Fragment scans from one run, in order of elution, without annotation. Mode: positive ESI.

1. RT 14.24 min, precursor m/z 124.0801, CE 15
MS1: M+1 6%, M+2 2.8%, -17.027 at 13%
84.073,23
124.082,100

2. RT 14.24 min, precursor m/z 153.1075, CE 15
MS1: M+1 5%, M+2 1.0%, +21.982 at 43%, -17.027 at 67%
85.069,61
112.079,99
112.084,17
150.906,44
153.106,70
153.111,100

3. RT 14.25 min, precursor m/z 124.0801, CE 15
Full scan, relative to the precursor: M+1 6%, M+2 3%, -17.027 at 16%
63.991,30
83.055,74
91.099,53
97.071,100

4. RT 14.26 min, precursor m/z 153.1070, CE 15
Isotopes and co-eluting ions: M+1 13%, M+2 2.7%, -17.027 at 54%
95.052,69
96.049,100
111.061,97
113.080,42
114.097,44
134.064,61
140.115,64

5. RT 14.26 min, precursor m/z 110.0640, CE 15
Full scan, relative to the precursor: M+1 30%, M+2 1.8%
73.337,14
95.053,16
110.065,100

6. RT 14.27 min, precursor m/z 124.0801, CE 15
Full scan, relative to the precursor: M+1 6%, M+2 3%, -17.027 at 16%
107.054,100

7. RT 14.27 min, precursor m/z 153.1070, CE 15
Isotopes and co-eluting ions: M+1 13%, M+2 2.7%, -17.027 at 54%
113.051,100
114.097,43
115.100,45
128.045,66

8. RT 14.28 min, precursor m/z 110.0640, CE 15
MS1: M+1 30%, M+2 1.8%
96.046,76
110.063,100

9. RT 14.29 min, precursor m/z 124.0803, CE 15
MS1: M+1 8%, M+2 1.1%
98.070,100
110.064,58

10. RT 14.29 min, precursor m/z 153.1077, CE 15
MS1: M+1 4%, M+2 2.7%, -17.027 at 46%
61.082,69
95.055,100
113.959,64
126.098,100

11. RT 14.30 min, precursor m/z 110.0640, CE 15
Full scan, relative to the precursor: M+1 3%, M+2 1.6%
67.621,23
110.064,100

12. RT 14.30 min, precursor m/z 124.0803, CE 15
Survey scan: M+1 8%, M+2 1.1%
86.078,71
97.066,38
107.082,100
124.079,25

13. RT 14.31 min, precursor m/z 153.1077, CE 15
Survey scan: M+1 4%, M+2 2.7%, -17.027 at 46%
58.030,38
110.064,55
110.073,34
111.069,38
124.081,100
126.094,38
139.981,32
153.109,26

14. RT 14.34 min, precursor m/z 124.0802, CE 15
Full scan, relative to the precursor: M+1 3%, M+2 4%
66.026,43
74.452,100
90.485,34
110.077,31
112.180,22
124.081,36

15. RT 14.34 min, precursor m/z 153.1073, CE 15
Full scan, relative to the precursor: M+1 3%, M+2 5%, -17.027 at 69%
69.045,48
84.050,86
110.064,90
113.088,100
117.036,60
145.061,88

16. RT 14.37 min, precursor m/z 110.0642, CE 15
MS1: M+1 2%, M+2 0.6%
61.620,53
104.678,100
110.064,50

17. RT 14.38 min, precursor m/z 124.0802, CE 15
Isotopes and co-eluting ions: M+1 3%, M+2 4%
118.592,83
124.078,100

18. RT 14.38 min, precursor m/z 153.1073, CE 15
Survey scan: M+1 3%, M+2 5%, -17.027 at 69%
94.023,34
95.053,24
99.061,19
108.075,23
110.064,27
112.070,23
113.074,23
126.096,43
127.093,22
136.082,22
139.025,38
153.108,100

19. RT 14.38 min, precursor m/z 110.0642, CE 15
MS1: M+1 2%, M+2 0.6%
110.065,100

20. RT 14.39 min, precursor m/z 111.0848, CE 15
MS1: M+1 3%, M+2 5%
50.944,44
54.954,32
55.976,93
60.923,21
65.019,21
69.878,25
75.094,30
75.982,53
77.943,42
79.045,27
79.947,44
79.996,89
80.997,19
85.987,41
86.053,22
90.091,37
91.034,21
92.003,67
94.081,30
101.029,26
108.877,40
111.085,100

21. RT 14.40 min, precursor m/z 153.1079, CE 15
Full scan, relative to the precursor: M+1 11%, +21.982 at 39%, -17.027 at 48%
55.944,32
126.059,43
126.093,91
128.114,84
153.107,100

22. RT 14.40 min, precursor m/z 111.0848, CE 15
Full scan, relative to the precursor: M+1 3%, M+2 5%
70.057,100
111.086,71

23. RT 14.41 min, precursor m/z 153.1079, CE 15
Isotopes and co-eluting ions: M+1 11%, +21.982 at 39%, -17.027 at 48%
70.066,57
96.051,65
98.063,65
99.058,67
113.957,35
114.094,100
134.066,43
153.108,26

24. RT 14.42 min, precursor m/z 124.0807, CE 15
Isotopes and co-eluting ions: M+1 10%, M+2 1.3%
56.818,100
93.998,36
124.081,50

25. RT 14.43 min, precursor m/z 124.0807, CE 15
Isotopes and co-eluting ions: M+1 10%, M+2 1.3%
68.044,69
110.064,100

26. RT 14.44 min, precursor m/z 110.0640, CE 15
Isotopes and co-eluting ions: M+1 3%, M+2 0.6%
50.038,69
74.275,76
93.039,76
93.321,100
98.953,72

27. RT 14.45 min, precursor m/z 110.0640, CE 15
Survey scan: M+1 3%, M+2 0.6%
92.128,60
100.951,100

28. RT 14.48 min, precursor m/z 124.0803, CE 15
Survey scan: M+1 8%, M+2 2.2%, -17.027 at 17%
73.050,62
77.602,80
113.146,100
124.082,72

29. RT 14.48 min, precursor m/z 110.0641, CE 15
53.077,95
69.037,74
79.936,41
85.069,100
110.064,46

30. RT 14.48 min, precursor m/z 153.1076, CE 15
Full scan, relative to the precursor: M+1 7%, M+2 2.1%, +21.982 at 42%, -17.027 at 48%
83.109,47
107.051,93
110.064,87
112.079,77
114.097,93
137.073,100
153.107,67

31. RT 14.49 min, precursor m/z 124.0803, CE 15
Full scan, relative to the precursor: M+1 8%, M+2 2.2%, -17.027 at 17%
68.041,100
93.229,84
124.077,87

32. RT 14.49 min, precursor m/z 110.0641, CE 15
57.167,36
110.061,100
110.066,87

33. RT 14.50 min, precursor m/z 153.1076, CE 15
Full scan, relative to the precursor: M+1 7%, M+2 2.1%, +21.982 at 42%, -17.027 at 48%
72.072,26
84.938,34
93.035,32
94.058,32
95.054,16
98.064,18
112.080,60
114.097,42
137.088,33
153.107,100

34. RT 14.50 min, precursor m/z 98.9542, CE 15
57.008,39
57.051,51
64.969,25
70.073,28
75.905,49
75.940,40
76.033,84
78.011,33
84.112,44
90.974,29
91.937,74
96.052,100

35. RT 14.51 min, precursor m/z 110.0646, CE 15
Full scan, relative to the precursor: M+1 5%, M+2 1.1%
64.602,28
71.177,38
72.998,69
81.928,35
82.184,54
97.203,28
110.064,100

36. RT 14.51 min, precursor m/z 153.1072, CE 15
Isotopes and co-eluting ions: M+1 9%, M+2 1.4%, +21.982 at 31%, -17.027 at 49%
69.038,45
82.058,79
83.054,49
99.061,72
100.950,62
101.030,41
112.079,95
113.959,41
114.092,67
115.098,74
126.039,100
153.107,87

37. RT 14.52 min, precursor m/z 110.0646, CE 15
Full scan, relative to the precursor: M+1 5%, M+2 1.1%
72.929,100
72.934,56
87.054,82
100.949,36
110.062,73

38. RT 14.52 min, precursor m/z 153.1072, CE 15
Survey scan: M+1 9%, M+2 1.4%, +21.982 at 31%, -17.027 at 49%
70.059,93
95.052,54
111.083,63
113.957,48
114.060,39
139.120,100
153.108,80

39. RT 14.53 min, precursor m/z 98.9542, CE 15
51.010,67
54.951,36
60.924,48
61.927,49
70.923,36
71.915,66
80.104,76
81.929,33
87.997,100
89.916,55
90.044,36
91.103,69
92.877,52
95.120,36

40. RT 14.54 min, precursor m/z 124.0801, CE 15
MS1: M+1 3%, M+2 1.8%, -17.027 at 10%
82.548,65
109.032,96
124.084,100

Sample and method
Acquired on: Waters SYNAPT G2-S
